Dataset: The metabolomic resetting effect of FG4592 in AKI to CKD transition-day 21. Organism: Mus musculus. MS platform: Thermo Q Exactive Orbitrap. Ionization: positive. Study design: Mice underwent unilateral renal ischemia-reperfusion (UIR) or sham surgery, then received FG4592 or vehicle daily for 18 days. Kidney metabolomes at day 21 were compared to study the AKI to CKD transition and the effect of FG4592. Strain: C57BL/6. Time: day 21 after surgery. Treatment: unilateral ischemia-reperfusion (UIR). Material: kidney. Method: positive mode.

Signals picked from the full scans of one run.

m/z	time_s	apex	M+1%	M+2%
243.1	84	5.4e5	-	-
157.1	84	2.5e5	-	-
332.1	85	3.8e6	-	-
323.1	85	3.8e6	-	-
194.1	85	3.7e6	-	-
267.0	85	3.6e6	-	-
107.1	85	3.2e6	15	-
169.1	85	3.0e6	-	-
219.0	85	2.5e6	-	-
307.2	85	2.2e6	-	-
185.0	85	2.1e6	-	-
285.1	85	2.1e6	-	-
389.1	85	2.0e6	-	-
533.0	85	1.8e6	-	-
170.0	85	1.7e6	-	-
219.1	85	1.6e6	-	-
392.1	85	1.5e6	-	-
414.0	85	1.4e6	-	-
162.1	85	1.4e6	-	-
289.0	85	1.3e6	-	-
144.1	85	1.3e6	-	-
276.0	85	1.0e6	-	-
274.1	85	9.7e5	-	-
400.1	85	9.6e5	-	-
298.1	85	9.6e5	-	-
184.1	85	8.0e5	-	-
173.0	85	4.5e5	-	-
436.0	85	4.5e5	-	-
779.3	85	2.2e5	-	-
231.1	86	4.0e6	19	-
304.1	86	3.5e6	-	-
162.1	86	3.0e6	-	-
201.1	86	2.7e6	-	-
517.1	86	2.5e6	-	-
101.1	86	2.5e6	-	-
105.1	86	2.3e6	-	-
367.1	86	2.3e6	-	-
523.0	86	1.7e6	-	-
481.0	86	1.6e6	-	-
184.1	86	1.6e6	-	-
398.0	86	1.4e6	-	-
465.0	86	1.2e6	-	-
216.1	86	1.2e6	-	-
309.1	86	1.1e6	-	-
299.1	86	1.1e6	-	-
287.1	86	1.1e6	-	-
125.0	86	1.0e6	-	-
144.1	86	9.2e5	-	-
392.3	86	2.6e5	-	-
202.1	87	3.7e6	-	-
376.1	87	3.0e6	-	-
190.1	87	2.4e6	-	-
277.1	87	1.6e6	-	-
234.1	87	1.2e6	-	-
114.1	87	1.1e6	-	-
208.1	87	1.0e6	-	-
171.1	87	8.8e5	-	-
457.1	87	8.4e5	-	-
173.1	87	7.2e5	-	-
273.0	87	6.8e5	-	-
384.1	87	4.6e5	-	-
273.1	88	3.5e6	-	-
296.1	88	3.4e6	14	-
127.0	88	3.0e6	-	-
377.1	88	2.0e6	9	-
282.1	88	1.9e6	15	-
245.1	88	1.7e6	-	-
351.1	88	1.4e6	-	-
137.1	88	1.4e6	-	-
413.1	88	1.4e6	-	-
171.1	88	1.3e6	-	-
309.1	88	1.1e6	-	-
221.1	88	1.0e6	-	-
124.0	88	9.7e5	-	-
113.0	88	9.1e5	-	-
471.1	88	8.5e5	-	-
172.1	88	7.2e5	-	-
152.1	88	6.6e5	-	-
181.1	88	5.4e5	-	-
429.2	88	4.3e5	-	-
87.0	89	3.7e6	-	-
190.1	89	3.4e6	22	-
278.1	89	3.0e6	-	-
137.1	89	2.9e6	-	-
235.1	89	2.9e6	-	-
391.2	89	2.6e6	-	-
326.0	89	2.4e6	-	-
237.2	89	2.0e6	-	-
190.1	89	1.5e6	-	-
371.1	89	1.5e6	-	-
117.0	89	1.4e6	-	-
113.0	89	1.2e6	-	-
115.0	89	1.2e6	-	-
185.1	89	8.8e5	-	-
340.0	89	8.3e5	-	-
138.1	89	7.8e5	-	-
109.0	89	6.8e5	-	-
180.1	89	5.6e5	-	-
98.0	89	4.4e5	-	-
223.1	89	4.1e5	-	-
